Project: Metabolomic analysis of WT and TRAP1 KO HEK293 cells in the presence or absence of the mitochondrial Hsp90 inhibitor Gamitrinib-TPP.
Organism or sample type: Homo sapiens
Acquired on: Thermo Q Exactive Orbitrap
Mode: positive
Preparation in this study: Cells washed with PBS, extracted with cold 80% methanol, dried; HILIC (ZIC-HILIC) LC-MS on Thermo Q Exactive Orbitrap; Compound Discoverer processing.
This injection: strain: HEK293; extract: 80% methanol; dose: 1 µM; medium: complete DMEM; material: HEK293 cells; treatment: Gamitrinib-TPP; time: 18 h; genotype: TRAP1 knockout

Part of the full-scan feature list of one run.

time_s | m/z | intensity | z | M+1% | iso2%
446 | 153.102 | 1.7e4 | - | - | -
447 | 313.052 | 2.4e4 | - | - | -
447 | 208.025 | 2.0e4 | - | - | -
447 | 177.143 | 2.0e4 | - | - | -
447 | 444.894 | 1.7e4 | - | - | -
447 | 174.160 | 1.6e4 | - | - | -
447 | 218.033 | 1.6e4 | - | - | -
447 | 193.143 | 1.5e4 | - | - | -
447 | 446.033 | 1.5e4 | - | - | -
448 | 315.166 | 1.6e5 | 1 | 14 | -
448 | 118.082 | 7.2e4 | - | - | -
448 | 118.083 | 6.8e4 | - | - | -
448 | 310.128 | 2.8e4 | - | - | -
448 | 118.093 | 1.9e4 | - | - | -
448 | 304.008 | 1.7e4 | - | - | -
450 | 192.102 | 2.9e4 | - | - | -
450 | 184.920 | 2.5e4 | - | - | -
450 | 127.112 | 2.1e4 | - | - | -
450 | 234.918 | 1.9e4 | - | - | -
450 | 253.056 | 1.7e4 | - | - | -
450 | 390.347 | 1.6e4 | - | - | -
450 | 174.128 | 1.5e4 | - | - | -
450 | 202.969 | 1.5e4 | - | - | -
450 | 265.177 | 1.5e4 | - | - | -
451 | 118.089 | 1.6e5 | - | - | -
451 | 118.092 | 5.2e4 | - | - | -
451 | 152.070 | 4.0e4 | - | - | -
451 | 344.984 | 1.9e4 | - | - | -
451 | 131.118 | 1.9e4 | - | - | -
451 | 125.082 | 1.8e4 | - | - | -
452 | 176.029 | 9.4e4 | - | - | -
452 | 220.069 | 2.7e4 | - | - | -
452 | 338.884 | 2.4e4 | - | - | -
452 | 221.092 | 2.3e4 | - | - | -
452 | 400.080 | 2.1e4 | - | - | -
452 | 147.998 | 1.9e4 | - | - | -
452 | 272.185 | 1.7e4 | - | - | -
452 | 365.920 | 1.6e4 | - | - | -
453 | 155.054 | 9.6e4 | - | - | -
453 | 132.089 | 6.1e4 | - | - | -
453 | 132.116 | 5.8e4 | - | - | -
453 | 180.077 | 5.0e4 | - | - | -
453 | 292.044 | 2.7e4 | - | - | -
453 | 256.175 | 1.9e4 | - | - | -
453 | 327.008 | 1.8e4 | - | - | -
453 | 230.113 | 1.7e4 | - | - | -
453 | 105.996 | 1.6e4 | - | - | -
453 | 153.066 | 1.5e4 | - | - | -
455 | 138.066 | 8.8e4 | - | - | -
455 | 252.102 | 2.2e4 | - | - | -
455 | 190.098 | 2.0e4 | - | - | -
455 | 228.232 | 2.0e4 | - | - | -
455 | 301.036 | 1.6e4 | - | - | -
456 | 258.068 | 1.6e5 | - | - | -
456 | 345.187 | 4.7e4 | - | - | -
456 | 298.061 | 4.0e4 | - | - | -
456 | 454.004 | 2.2e4 | - | - | -
456 | 115.075 | 2.1e4 | - | - | -
456 | 164.057 | 1.9e4 | - | - | -
456 | 171.138 | 1.7e4 | - | - | -
456 | 186.185 | 1.6e4 | - | - | -
456 | 293.128 | 1.5e4 | - | - | -
457 | 301.150 | 1.3e5 | 1 | 12 | -
457 | 342.170 | 1.1e5 | - | - | -
457 | 334.055 | 6.6e4 | - | - | -
457 | 389.150 | 6.0e4 | - | - | -
457 | 348.174 | 5.1e4 | - | - | -
457 | 188.128 | 4.5e4 | - | - | -
457 | 438.242 | 4.3e4 | - | - | -
457 | 460.224 | 4.2e4 | - | - | -
457 | 282.030 | 4.1e4 | - | - | -
457 | 175.119 | 3.8e4 | - | - | -
457 | 232.032 | 3.3e4 | - | - | -
457 | 367.169 | 2.7e4 | - | - | -
457 | 475.986 | 2.4e4 | - | - | -
457 | 169.097 | 2.0e4 | - | - | -
457 | 482.219 | 1.7e4 | - | - | -
457 | 121.086 | 1.6e4 | - | - | -
457 | 271.003 | 1.6e4 | - | - | -
457 | 198.711 | 1.6e4 | - | - | -
457 | 213.160 | 1.5e4 | - | - | -
458 | 293.078 | 1.5e5 | 1 | 16 | -
458 | 364.152 | 1.0e5 | 1 | 16 | -
458 | 405.128 | 5.2e4 | - | - | -
458 | 416.260 | 4.6e4 | - | - | -
458 | 250.051 | 4.2e4 | - | - | -
458 | 187.058 | 3.2e4 | - | - | -
458 | 257.116 | 3.0e4 | - | - | -
458 | 326.192 | 2.9e4 | - | - | -
458 | 432.238 | 2.6e4 | - | - | -
458 | 369.134 | 2.4e4 | - | - | -
458 | 100.051 | 2.4e4 | - | - | -
458 | 322.022 | 2.3e4 | - | - | -
458 | 82.065 | 2.3e4 | - | - | -
458 | 316.027 | 2.2e4 | - | - | -
458 | 149.071 | 2.0e4 | - | - | -
458 | 195.088 | 1.9e4 | - | - | -
458 | 435.106 | 1.8e4 | - | - | -
458 | 150.128 | 1.7e4 | - | - | -
458 | 205.056 | 1.7e4 | - | - | -
458 | 179.064 | 1.5e4 | - | - | -
458 | 229.154 | 1.5e4 | - | - | -
460 | 248.149 | 1.7e5 | 1 | 12 | -
460 | 329.142 | 1.7e5 | 1 | 15 | -
460 | 216.058 | 1.4e5 | - | - | -
460 | 168.063 | 8.4e4 | - | - | -
460 | 139.018 | 4.3e4 | - | - | -
460 | 211.996 | 4.2e4 | - | - | -
460 | 476.202 | 4.0e4 | - | - | -
460 | 383.146 | 3.4e4 | - | - | -
460 | 361.164 | 2.7e4 | - | - | -
460 | 118.123 | 2.4e4 | - | - | -
460 | 274.043 | 2.4e4 | - | - | -
460 | 151.087 | 2.3e4 | - | - | -
460 | 439.245 | 2.2e4 | - | - | -
460 | 487.131 | 2.0e4 | - | - | -
460 | 219.134 | 2.0e4 | - | - | -
460 | 272.100 | 1.8e4 | - | - | -
460 | 529.092 | 1.7e4 | - | - | -
460 | 146.118 | 1.5e4 | - | - | -
461 | 277.101 | 1.4e5 | 1 | 17 | 16
461 | 471.154 | 1.9e4 | - | - | -
461 | 153.091 | 1.8e4 | - | - | -
461 | 262.060 | 1.6e4 | - | - | -
461 | 75.031 | 1.6e4 | - | - | -
461 | 98.096 | 1.4e4 | - | - | -
462 | 146.081 | 9.6e4 | - | - | -
462 | 318.077 | 7.5e4 | - | - | -
462 | 234.024 | 5.5e4 | - | - | -
462 | 236.074 | 5.3e4 | - | - | -
462 | 206.040 | 5.2e4 | - | - | -
462 | 132.119 | 4.6e4 | - | - | -
462 | 174.076 | 4.2e4 | - | - | -
462 | 236.021 | 2.2e4 | - | - | -
462 | 390.153 | 1.7e4 | - | - | -
462 | 137.132 | 1.5e4 | - | - | -
463 | 200.997 | 2.5e4 | - | - | -
463 | 235.080 | 2.2e4 | - | - | -
463 | 89.107 | 1.6e4 | - | - | -
463 | 380.868 | 1.5e4 | - | - | -
465 | 174.124 | 6.3e4 | - | - | -
465 | 196.058 | 5.5e4 | - | - | -
465 | 156.065 | 4.1e4 | - | - | -
465 | 416.057 | 2.0e4 | - | - | -
465 | 140.057 | 1.8e4 | - | - | -
465 | 167.101 | 1.7e4 | - | - | -
465 | 274.017 | 1.6e4 | - | - | -
465 | 171.138 | 1.6e4 | - | - | -
465 | 227.029 | 1.4e4 | - | - | -
466 | 106.972 | 3.6e4 | - | - | -
466 | 239.149 | 1.8e4 | - | - | -
466 | 300.202 | 1.7e4 | - | - | -
467 | 140.969 | 2.4e4 | - | - | -
467 | 87.055 | 1.7e4 | - | - | -
469 | 168.946 | 9.5e4 | - | - | -
469 | 276.144 | 5.7e4 | - | - | -
469 | 244.932 | 4.4e4 | - | - | -
469 | 160.901 | 2.7e4 | - | - | -
469 | 278.903 | 2.5e4 | - | - | -
469 | 186.912 | 1.5e4 | - | - | -
469 | 290.269 | 1.5e4 | - | - | -
469 | 202.943 | 1.5e4 | - | - | -
470 | 247.004 | 1.3e5 | 1 | 14 | 17
470 | 350.121 | 1.1e5 | 1 | 17 | -
470 | 160.108 | 7.5e4 | - | - | -
470 | 214.064 | 6.8e4 | - | - | -
470 | 329.006 | 5.3e4 | - | - | -
470 | 250.949 | 1.8e4 | - | - | -
470 | 250.892 | 1.5e4 | - | - | -
471 | 146.019 | 2.0e5 | 1 | 6 | -
471 | 372.103 | 3.7e4 | - | - | -
471 | 179.994 | 3.4e4 | - | - | -
471 | 184.920 | 3.4e4 | - | - | -
471 | 234.918 | 3.3e4 | - | - | -
471 | 134.117 | 2.2e4 | - | - | -
471 | 147.959 | 1.9e4 | - | - | -
471 | 207.028 | 1.9e4 | - | - | -
471 | 237.979 | 1.8e4 | - | - | -
471 | 323.909 | 1.7e4 | - | - | -
471 | 265.177 | 1.5e4 | - | - | -
471 | 96.922 | 1.5e4 | - | - | -
473 | 186.995 | 1.3e5 | - | - | -
473 | 120.966 | 5.8e4 | - | - | -
473 | 156.042 | 2.3e4 | - | - | -
473 | 173.078 | 2.2e4 | - | - | -
473 | 286.943 | 2.2e4 | - | - | -
473 | 202.969 | 1.8e4 | - | - | -
473 | 146.926 | 1.8e4 | - | - | -
473 | 153.064 | 1.7e4 | - | - | -
473 | 203.184 | 1.7e4 | - | - | -
473 | 204.994 | 1.6e4 | - | - | -
473 | 296.918 | 1.5e4 | - | - | -
474 | 208.025 | 2.0e4 | - | - | -
474 | 205.086 | 2.0e4 | - | - | -
474 | 278.955 | 1.9e4 | - | - | -
474 | 344.892 | 1.6e4 | - | - | -
475 | 331.064 | 5.8e4 | - | - | -
475 | 325.047 | 2.5e4 | - | - | -
475 | 391.072 | 1.6e4 | - | - | -
475 | 198.989 | 1.5e4 | - | - | -
